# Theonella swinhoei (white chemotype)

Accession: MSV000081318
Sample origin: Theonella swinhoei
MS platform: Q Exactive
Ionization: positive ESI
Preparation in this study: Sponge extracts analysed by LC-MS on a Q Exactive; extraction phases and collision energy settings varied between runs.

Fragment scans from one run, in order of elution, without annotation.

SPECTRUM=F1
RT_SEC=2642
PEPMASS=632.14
peak_mz	I(rel)
175.1329	100
149.0234	54
157.1224	40
227.2005	40
233.1746	39
228.2040	25
133.0861	15
357.0681	14
307.2628	14
285.0092	11

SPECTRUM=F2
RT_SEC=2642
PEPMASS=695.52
peak_mz	I(rel)
175.1331	100
149.0234	92
233.1746	48
157.1223	38
227.2005	29
147.0652	24
341.3047	21
157.0861	21
307.2626	19
381.2972	18

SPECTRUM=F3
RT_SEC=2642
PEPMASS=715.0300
peak_mz	I(rel)
227.2004	100
149.0233	74
175.1329	42
341.3047	40
233.1746	20
157.1224	15
167.0339	9
267.2678	6
228.2040	6
307.2634	6

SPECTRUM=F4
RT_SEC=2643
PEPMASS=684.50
peak_mz	I(rel)
175.1330	100
149.0234	98
359.0283	87
341.3048	72
310.3102	66
227.2005	50
233.1746	46
157.1224	44
285.0095	41
312.3258	39

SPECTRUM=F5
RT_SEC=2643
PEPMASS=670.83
peak_mz	I(rel)
227.2005	100
310.3101	28
175.1329	23
275.2732	18
293.2836	16
355.0695	13
149.0234	13
341.3047	12
285.0096	12
299.0616	12

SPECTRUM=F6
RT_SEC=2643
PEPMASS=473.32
peak_mz	I(rel)
361.1923	100
411.3619	40
305.1299	27
362.1956	25
227.2003	20
417.2550	11
357.2085	10
117.0914	6
306.1331	5
205.9851	5

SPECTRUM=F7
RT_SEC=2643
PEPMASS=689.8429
peak_mz	I(rel)
175.1330	100
149.0234	69
341.3048	59
381.2971	55
233.1747	41
157.1224	38
332.2922	19
342.3082	15
382.3008	15
307.2633	15

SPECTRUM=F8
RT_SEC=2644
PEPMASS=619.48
peak_mz	I(rel)
255.2317	100
227.2004	79
199.1692	70
171.1379	68
256.2351	19
175.1328	14
228.2039	12
310.3102	10
172.1413	9
200.1727	9

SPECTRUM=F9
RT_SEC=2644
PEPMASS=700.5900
peak_mz	I(rel)
149.0234	100
312.3259	12
355.0698	11
167.0339	10
359.0280	10
150.0267	9
285.0094	9
227.2005	9
299.0615	8

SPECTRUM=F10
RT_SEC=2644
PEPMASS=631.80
peak_mz	I(rel)
175.1329	100
149.0233	60
227.2004	56
157.1223	41
233.1746	41
228.2039	37
357.0677	15
285.0094	14
133.0860	14
307.2626	14

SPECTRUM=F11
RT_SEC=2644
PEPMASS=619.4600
peak_mz	I(rel)
255.2317	100
227.2005	78
171.1380	74
199.1693	66
175.1329	20
256.2351	19
310.3102	13
228.2038	12
200.1727	9
275.2731	9

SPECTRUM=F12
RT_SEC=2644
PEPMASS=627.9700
peak_mz	I(rel)
227.2004	100
355.0697	19
149.0234	17
285.0094	17
228.2038	15
175.1329	15
299.0612	10
359.0282	9
223.0635	7
157.1223	7

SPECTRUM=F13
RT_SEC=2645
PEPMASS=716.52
peak_mz	I(rel)
149.0233	100
341.3047	43
227.2004	35
167.0339	15
175.1329	11
342.3083	7
150.0266	6
233.1747	5
228.2039	5
267.2679	5

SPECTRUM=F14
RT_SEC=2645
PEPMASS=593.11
peak_mz	I(rel)
227.2004	100
199.1693	89
228.2038	18
200.1726	13
175.1329	5
285.0089	4

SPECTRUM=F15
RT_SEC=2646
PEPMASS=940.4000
peak_mz	I(rel)
195.0838	100
358.1954	91
430.2168	50
389.1600	28
302.1333	23
359.1987	23
343.1724	21
193.0683	20
386.2271	20
390.1661	17

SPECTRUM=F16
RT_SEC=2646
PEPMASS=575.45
peak_mz	I(rel)
227.2005	100
199.1693	91
228.2038	17
200.1726	13
175.1329	10
149.0234	5
157.1224	4

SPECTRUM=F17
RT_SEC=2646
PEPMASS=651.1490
peak_mz	I(rel)
175.1330	100
233.1747	44
157.1224	39
149.0234	26
227.2005	21
307.2630	11
291.2163	11
383.8860	11
171.1379	11
176.1363	11

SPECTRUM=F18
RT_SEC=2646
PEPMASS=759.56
peak_mz	I(rel)
227.2005	100
175.1330	58
341.3046	34
233.1747	26
157.1224	18
357.2099	17
356.2116	17
759.5587	15
228.2040	14
307.2629	13

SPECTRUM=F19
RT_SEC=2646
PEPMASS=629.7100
peak_mz	I(rel)
227.2005	100
149.0234	19
175.1330	18
355.0696	17
228.2039	16
285.0095	15
299.0613	10
157.1224	9
356.0702	8
233.1746	8

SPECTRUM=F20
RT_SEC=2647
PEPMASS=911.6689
peak_mz	I(rel)
227.2005	100
228.2038	16
199.1693	11
255.2317	10

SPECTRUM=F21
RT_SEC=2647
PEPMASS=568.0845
peak_mz	I(rel)
227.2005	100
149.0234	19
175.1329	16
228.2040	10
425.8269	9
157.1223	8
133.0860	5
426.8287	5
233.1743	5
341.3044	5

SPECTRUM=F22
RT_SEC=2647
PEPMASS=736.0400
peak_mz	I(rel)
341.3046	100
342.3080	31
227.2003	29
267.2679	23
175.1329	11
285.2784	7
268.2712	6
233.1744	5
174.9921	5
157.1223	4

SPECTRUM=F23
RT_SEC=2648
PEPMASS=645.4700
peak_mz	I(rel)
175.1329	100
233.1746	39
157.1223	38
149.0233	26
307.2628	19
176.1362	12
643.4691	11
284.2949	9
264.0649	9
291.2164	9

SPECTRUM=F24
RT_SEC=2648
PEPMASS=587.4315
peak_mz	I(rel)
227.2005	100
228.2039	82
175.1329	62
149.0233	31
157.1224	27
233.1743	20
133.0859	19
413.2686	13
199.1689	12
489.1169	11

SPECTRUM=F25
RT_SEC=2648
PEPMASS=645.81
peak_mz	I(rel)
175.1330	100
233.1746	41
157.1224	39
149.0234	25
307.2633	17
643.4694	13
176.1364	10
362.1391	10
264.0656	9
159.1380	9

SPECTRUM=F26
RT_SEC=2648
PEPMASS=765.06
peak_mz	I(rel)
167.0339	100
393.2972	31
416.1471	28
457.2643	25
175.1329	20
341.3050	11
394.3005	10
311.2940	10
233.1744	9
458.2651	6

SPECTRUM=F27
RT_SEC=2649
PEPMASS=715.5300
peak_mz	I(rel)
149.0233	100
227.2004	59
341.3047	24
175.1329	21
167.0339	15
233.1747	10
157.1223	8
228.2040	7

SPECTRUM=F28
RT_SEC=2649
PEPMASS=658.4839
peak_mz	I(rel)
227.2003	100
233.1745	69
228.2037	23
307.2625	14
291.2162	14
341.3047	10
234.1776	9
309.2265	9
621.4131	8
367.2671	8

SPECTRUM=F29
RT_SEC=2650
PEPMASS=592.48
peak_mz	I(rel)
227.2004	100
199.1693	92
228.2038	18
200.1725	13

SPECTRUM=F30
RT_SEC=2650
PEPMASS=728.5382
peak_mz	I(rel)
175.1330	100
338.3415	54
233.1747	48
157.1224	37
227.2004	28
341.3045	24
307.2629	23
413.2676	17
255.2319	16
357.2093	15

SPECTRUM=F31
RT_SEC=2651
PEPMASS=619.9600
peak_mz	I(rel)
255.2317	100
171.1380	71
227.2005	27
199.1693	24
256.2350	18
175.1329	12
172.1413	8
157.1223	6
310.3102	5
233.1745	5

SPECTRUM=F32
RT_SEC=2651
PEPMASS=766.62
peak_mz	I(rel)
167.0339	100
416.1477	23
175.1331	22
457.2646	21
341.3050	20
311.2939	12
233.1750	11
393.2969	9
458.2664	9
168.0372	8

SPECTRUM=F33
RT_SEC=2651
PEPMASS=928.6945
peak_mz	I(rel)
227.2004	100
199.1693	26
255.2316	25
228.2037	16
89.0603	5
256.2348	4

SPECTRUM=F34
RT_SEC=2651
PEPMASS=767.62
peak_mz	I(rel)
167.0339	100
175.1330	24
416.1464	17
457.2640	16
341.3050	13
168.0372	12
233.1741	12
311.2941	8
417.1498	8
458.2682	7

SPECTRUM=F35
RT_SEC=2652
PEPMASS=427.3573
peak_mz	I(rel)
95.0861	100
57.0708	69
81.0705	68
109.1016	64
71.0863	64
69.0707	60
83.0862	46
121.1015	45
97.1017	45
59.0500	43

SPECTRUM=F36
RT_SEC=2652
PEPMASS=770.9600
peak_mz	I(rel)
413.2661	100
301.1408	25
414.2694	24
357.2087	7
341.3049	7
175.1329	7
338.1898	5
302.1438	4

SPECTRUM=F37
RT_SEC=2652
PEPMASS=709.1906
peak_mz	I(rel)
227.2005	100
175.1330	55
233.1745	26
149.0234	23
157.1224	21
228.2041	12
413.2665	11
307.2631	10
368.3524	9
341.3045	7

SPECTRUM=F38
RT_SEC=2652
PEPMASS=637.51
peak_mz	I(rel)
255.2318	100
171.1380	75
227.2005	21
256.2351	20
199.1693	19
172.1414	10
175.1330	8
149.0233	5

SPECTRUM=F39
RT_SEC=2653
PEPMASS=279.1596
peak_mz	I(rel)
149.0233	100
179.0001	66
118.9429	35
160.9895	33
136.9532	26
57.0707	14
150.0266	9
90.9483	5
180.0027	5

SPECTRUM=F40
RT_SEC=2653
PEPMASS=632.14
peak_mz	I(rel)
175.1329	100
149.0234	62
233.1747	42
227.2005	41
157.1223	41
228.2039	28
133.0861	15
357.0680	15
307.2635	12
287.0070	11

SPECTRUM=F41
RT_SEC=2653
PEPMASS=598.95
peak_mz	I(rel)
597.4335	100
149.0233	34
175.1329	31
299.0614	16
157.1223	15
255.2316	15
227.2005	15
233.1743	12
357.2083	9
300.0620	8

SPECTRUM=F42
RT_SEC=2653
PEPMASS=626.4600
peak_mz	I(rel)
227.2005	100
149.0234	22
355.0697	19
175.1330	17
285.0095	12
299.0616	10
359.0283	8
233.1747	7
157.1223	7
223.0635	7

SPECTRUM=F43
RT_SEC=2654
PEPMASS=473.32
peak_mz	I(rel)
361.1925	100
411.3619	33
305.1299	28
362.1959	26
417.2551	11
117.0914	7
357.2092	6
306.1335	5
249.0671	5

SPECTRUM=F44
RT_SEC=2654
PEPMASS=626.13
peak_mz	I(rel)
227.2005	100
149.0234	23
175.1330	22
355.0698	20
285.0095	14
299.0615	11
157.1224	10
233.1746	9
359.0280	8
223.0635	6

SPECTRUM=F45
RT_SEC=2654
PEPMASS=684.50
peak_mz	I(rel)
359.0282	100
149.0234	89
175.1330	87
285.0093	52
227.2005	50
355.0696	41
299.0614	36
233.1746	36
341.3045	35
157.1223	34

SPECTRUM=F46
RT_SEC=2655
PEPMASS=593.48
peak_mz	I(rel)
227.2003	100
199.1692	90
228.2036	18
200.1725	14
285.0092	6

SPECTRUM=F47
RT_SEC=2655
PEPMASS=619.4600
peak_mz	I(rel)
255.2316	100
171.1379	69
256.2349	19
227.2003	16
175.1329	14
199.1692	13
172.1412	8
157.1223	6
233.1739	5
310.3104	5

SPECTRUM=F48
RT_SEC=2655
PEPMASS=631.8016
peak_mz	I(rel)
175.1329	100
149.0233	74
227.2004	61
228.2039	45
233.1746	44
157.1223	42
357.0674	18
133.0860	16
285.0091	16
355.0695	15

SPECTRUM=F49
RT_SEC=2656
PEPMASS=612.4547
peak_mz	I(rel)
227.2005	100
175.1329	32
285.0091	18
355.0695	16
299.0614	12
233.1747	12
157.1222	12
149.0234	10
228.2043	10
356.0700	9

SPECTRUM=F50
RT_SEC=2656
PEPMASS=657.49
peak_mz	I(rel)
227.2004	100
175.1329	59
233.1747	28
157.1223	25
228.2039	16
149.0234	11
176.1363	7
307.2638	6
291.2162	6
159.1383	5

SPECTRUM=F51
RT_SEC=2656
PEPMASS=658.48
peak_mz	I(rel)
227.2004	100
233.1746	49
228.2039	29
307.2627	16
291.2165	11
621.4177	9
234.1781	7
563.3775	7
367.2690	7
309.2263	6

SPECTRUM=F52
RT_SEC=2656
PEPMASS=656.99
peak_mz	I(rel)
227.2004	100
175.1329	57
233.1745	27
157.1223	25
228.2040	16
149.0234	9
307.2618	7
176.1364	6
159.1379	5
291.2166	5

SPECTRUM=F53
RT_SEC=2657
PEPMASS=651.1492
peak_mz	I(rel)
175.1329	100
233.1747	43
157.1223	40
149.0233	23
227.2006	18
171.1378	13
307.2623	12
383.8855	10
291.2167	10
176.1364	9

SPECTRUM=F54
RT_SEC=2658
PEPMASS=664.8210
peak_mz	I(rel)
175.1329	100
359.0279	51
157.1224	37
233.1745	37
149.0234	30
227.2004	30
255.2320	21
199.1690	14
171.1380	14
307.2628	14

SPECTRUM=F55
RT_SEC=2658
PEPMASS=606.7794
peak_mz	I(rel)
175.1329	100
157.1223	42
233.1748	36
133.0861	36
149.0233	30
227.2003	20
169.0256	15
307.2617	11
171.1376	10
159.1380	10

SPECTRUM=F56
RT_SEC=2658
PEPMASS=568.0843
peak_mz	I(rel)
227.2004	100
175.1329	18
149.0233	14
425.8271	12
228.2039	11
157.1223	9
233.1749	6
407.8163	6
133.0860	6
426.8275	5

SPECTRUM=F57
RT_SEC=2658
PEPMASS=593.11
peak_mz	I(rel)
227.2004	100
199.1692	94
228.2038	17
200.1726	14
285.0092	6
175.1328	5

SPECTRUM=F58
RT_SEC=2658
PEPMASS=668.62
peak_mz	I(rel)
175.1329	100
359.0281	81
310.3101	77
355.0696	62
285.0095	52
275.2732	48
233.1747	45
299.0615	45
293.2834	42
157.1224	39

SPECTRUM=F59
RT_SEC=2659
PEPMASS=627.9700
peak_mz	I(rel)
227.2004	100
355.0693	18
149.0233	16
285.0092	15
175.1329	15
228.2039	13
299.0613	10
359.0280	7
223.0635	7
157.1223	7

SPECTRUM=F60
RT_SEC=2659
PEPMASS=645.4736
peak_mz	I(rel)
175.1330	100
157.1224	41
233.1748	40
149.0233	26
307.2632	19
264.0652	10
159.1379	9
176.1365	9
362.1380	9
643.4661	9

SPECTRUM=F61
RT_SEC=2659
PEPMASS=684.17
peak_mz	I(rel)
175.1330	100
359.0282	94
149.0234	80
227.2004	50
285.0094	49
355.0697	44
233.1746	43
157.1224	41
299.0615	36
341.3047	28

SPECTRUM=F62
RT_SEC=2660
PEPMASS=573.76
peak_mz	I(rel)
227.2004	100
199.1692	85
175.1329	15
157.1223	7
233.1746	6
149.0233	4

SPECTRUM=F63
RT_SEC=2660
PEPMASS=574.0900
peak_mz	I(rel)
227.2005	100
199.1693	87
175.1329	13
228.2039	11
200.1726	8
157.1224	6
233.1745	5
149.0233	5

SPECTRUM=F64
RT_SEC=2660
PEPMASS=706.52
peak_mz	I(rel)
175.1329	100
185.0630	54
149.0233	52
227.2003	45
368.3515	42
157.1222	36
233.1743	35
299.0606	34
357.0669	34
361.0254	30

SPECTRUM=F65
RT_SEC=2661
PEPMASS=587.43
peak_mz	I(rel)
227.2004	100
228.2038	76
175.1328	58
157.1223	28
149.0233	20
233.1746	19
133.0859	18
307.2624	13
413.2665	11
199.1687	10

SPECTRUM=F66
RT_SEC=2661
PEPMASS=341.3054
peak_mz	I(rel)
57.0707	100
71.0863	92
69.0706	53
95.0860	52
85.1018	49
81.0704	36
57.0344	31
109.1017	29
83.0862	27
97.1014	22

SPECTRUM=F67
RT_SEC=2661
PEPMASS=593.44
peak_mz	I(rel)
227.2005	100
199.1693	90
228.2039	18
200.1727	13
285.0096	6
175.1331	5

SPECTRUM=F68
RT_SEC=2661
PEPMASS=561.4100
peak_mz	I(rel)
117.0913	100
413.2661	67
175.1329	66
149.0233	47
157.1222	37
233.1743	23
173.0783	22
171.0992	19
133.0859	17
431.2336	17

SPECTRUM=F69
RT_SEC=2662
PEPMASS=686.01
peak_mz	I(rel)
149.0233	100
175.1328	62
359.0277	58
285.0092	28
355.0689	26
233.1743	26
227.2003	26
157.1222	25
299.0610	22
360.0283	22

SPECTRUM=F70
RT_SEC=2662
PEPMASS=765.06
peak_mz	I(rel)
167.0338	100
457.2639	31
175.1328	31
416.1467	29
393.2969	28
311.2936	18
233.1745	14
341.3045	11
458.2667	10
227.2005	9

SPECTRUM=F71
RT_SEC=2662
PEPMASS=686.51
peak_mz	I(rel)
149.0233	100
175.1329	72
359.0281	62
285.0094	31
233.1745	30
157.1223	29
355.0695	29
299.0613	27
227.2003	26
360.0286	24

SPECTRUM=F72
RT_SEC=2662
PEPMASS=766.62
peak_mz	I(rel)
167.0338	100
175.1328	23
416.1467	18
457.2644	17
311.2941	13
341.3054	12
233.1743	11
168.0374	8
227.2004	7
417.1512	7

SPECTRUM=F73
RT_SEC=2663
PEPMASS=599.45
peak_mz	I(rel)
597.4338	100
175.1329	45
149.0234	27
157.1223	21
227.2005	20
255.2317	20
599.4423	19
233.1748	18
299.0615	13
300.0620	10

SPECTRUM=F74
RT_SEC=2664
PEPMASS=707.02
peak_mz	I(rel)
175.1329	100
149.0233	68
227.2005	45
157.1223	43
185.0631	43
233.1743	43
341.3046	32
368.3520	32
361.0257	24
307.2632	22

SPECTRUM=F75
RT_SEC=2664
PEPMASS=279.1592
peak_mz	I(rel)
149.0233	100
179.0000	80
118.9428	43
160.9894	40
136.9532	32
57.0707	15
150.0266	9
90.9482	6
180.0024	5
177.0048	4

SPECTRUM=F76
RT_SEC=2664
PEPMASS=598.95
peak_mz	I(rel)
597.4334	100
175.1328	49
149.0233	48
299.0613	25
157.1223	23
233.1746	22
227.2003	19
255.2316	19
300.0620	15
301.0594	10

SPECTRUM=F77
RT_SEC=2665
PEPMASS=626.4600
peak_mz	I(rel)
227.2004	100
355.0700	20
175.1329	19
149.0234	18
285.0093	13
299.0613	12
359.0277	8
233.1745	8
157.1222	7
223.0635	6

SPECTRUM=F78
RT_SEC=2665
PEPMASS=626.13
peak_mz	I(rel)
227.2004	100
149.0233	24
175.1329	21
355.0695	20
285.0096	13
157.1223	11
299.0610	10
233.1745	9
359.0280	9
223.0632	6

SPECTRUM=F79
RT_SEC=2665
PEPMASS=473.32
peak_mz	I(rel)
361.1922	100
411.3616	52
305.1296	30
362.1954	26
417.2547	11
306.1331	6
117.0912	5
357.2078	5
249.0659	4

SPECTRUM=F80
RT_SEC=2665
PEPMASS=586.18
peak_mz	I(rel)
227.2004	100
228.2038	21
175.1329	13
157.1223	7
149.0234	5
233.1742	4

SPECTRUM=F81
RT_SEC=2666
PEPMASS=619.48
peak_mz	I(rel)
255.2316	100
171.1379	74
256.2350	18
175.1329	12
227.2004	9
172.1413	8
199.1693	6
157.1223	6
233.1742	4

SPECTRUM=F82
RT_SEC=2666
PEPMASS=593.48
peak_mz	I(rel)
227.2005	100
199.1693	88
228.2038	17
200.1726	12
531.2557	8
285.0096	5
175.1328	5

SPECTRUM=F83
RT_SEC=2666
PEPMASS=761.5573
peak_mz	I(rel)
227.2005	100
393.2973	63
175.1330	42
307.2630	26
184.0734	19
233.1746	19
228.2039	17
157.1224	16
299.0613	12
341.3045	10

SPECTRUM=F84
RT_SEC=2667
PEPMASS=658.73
peak_mz	I(rel)
227.2005	100
233.1746	61
228.2038	22
307.2637	17
291.2162	15
234.1780	9
461.0800	8
447.2913	8
251.1850	8
341.3040	7

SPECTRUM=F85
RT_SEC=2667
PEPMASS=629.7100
peak_mz	I(rel)
227.2004	100
355.0696	22
175.1330	20
228.2038	17
285.0093	14
299.0615	11
356.0698	10
233.1745	9
223.0634	8
359.0278	7

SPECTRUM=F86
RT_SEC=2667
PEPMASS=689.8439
peak_mz	I(rel)
175.1329	100
149.0233	98
233.1746	46
157.1223	36
307.2628	17
227.2004	14
381.2971	13
167.0339	12
159.1380	11
299.0613	11

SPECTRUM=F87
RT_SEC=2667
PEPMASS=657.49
peak_mz	I(rel)
227.2004	100
175.1329	70
233.1746	34
157.1223	28
228.2037	17
149.0234	9
307.2630	7
291.2161	6
176.1365	6
159.1380	5

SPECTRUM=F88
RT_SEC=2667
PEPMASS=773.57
peak_mz	I(rel)
413.2663	100
414.2695	37
301.1410	27
175.1330	25
307.2631	15
233.1748	12
415.2730	7
302.1443	7
184.0735	6
343.1935	6

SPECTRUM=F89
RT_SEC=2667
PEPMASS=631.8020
peak_mz	I(rel)
175.1330	100
149.0234	79
233.1747	44
227.2006	43
157.1224	39
228.2041	29
133.0861	21
357.0674	14
287.0068	12
285.0095	11

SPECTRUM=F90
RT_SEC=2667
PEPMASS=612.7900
peak_mz	I(rel)
227.2005	100
175.1330	32
355.0694	19
285.0095	18
299.0614	13
233.1745	13
157.1224	12
228.2038	12
149.0234	10
356.0704	9

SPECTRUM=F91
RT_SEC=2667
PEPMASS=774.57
peak_mz	I(rel)
414.2694	100
413.2662	81
175.1330	80
307.2629	73
184.0735	46
233.1747	40
171.1380	36
301.1411	27
343.1931	23
415.2723	20

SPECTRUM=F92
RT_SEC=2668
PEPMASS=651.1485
peak_mz	I(rel)
175.1329	100
233.1747	41
157.1224	40
149.0234	23
227.2008	16
176.1361	12
307.2636	11
159.1376	10
171.1375	10
169.0260	8

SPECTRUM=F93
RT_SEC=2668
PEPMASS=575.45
peak_mz	I(rel)
227.2005	100
199.1693	92
531.2562	15
228.2039	15
200.1726	13
175.1330	11
381.2056	11
532.2596	5
307.1689	5
149.0233	4

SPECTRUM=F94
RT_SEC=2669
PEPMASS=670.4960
peak_mz	I(rel)
227.2005	100
175.1330	27
149.0234	15
355.0695	15
285.0094	14
233.1747	13
299.0614	10
157.1224	10
359.0282	9
356.0706	6

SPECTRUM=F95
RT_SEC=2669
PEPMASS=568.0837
peak_mz	I(rel)
227.2004	100
175.1330	21
149.0233	13
425.8275	13
228.2040	11
157.1223	11
233.1745	7
407.8158	7
133.0860	6
481.8159	5

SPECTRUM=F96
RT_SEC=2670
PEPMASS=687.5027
peak_mz	I(rel)
233.1746	100
359.0287	55
355.0697	41
227.2003	38
255.2316	37
299.0613	35
307.2629	33
360.0291	30
285.0090	29
361.0255	26

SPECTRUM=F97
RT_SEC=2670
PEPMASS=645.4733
peak_mz	I(rel)
175.1329	100
233.1747	42
157.1225	41
149.0233	26
307.2620	21
159.1377	13
176.1360	9
299.0622	8
227.2005	8
362.1404	7

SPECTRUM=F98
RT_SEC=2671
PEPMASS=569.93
peak_mz	I(rel)
227.2005	100
175.1330	24
228.2039	18
149.0234	15
157.1224	12
133.0860	9
233.1745	8
307.2634	4

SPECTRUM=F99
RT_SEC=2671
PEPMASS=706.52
peak_mz	I(rel)
175.1329	100
149.0233	78
227.2004	57
299.0612	45
233.1746	45
357.0678	43
157.1223	42
361.0261	40
285.0086	39
359.0278	38

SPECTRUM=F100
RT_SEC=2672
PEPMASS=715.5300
peak_mz	I(rel)
227.2005	100
149.0234	72
175.1329	34
233.1747	16
228.2039	15
157.1224	12
341.3050	10
167.0340	9
715.5341	8
343.1940	6
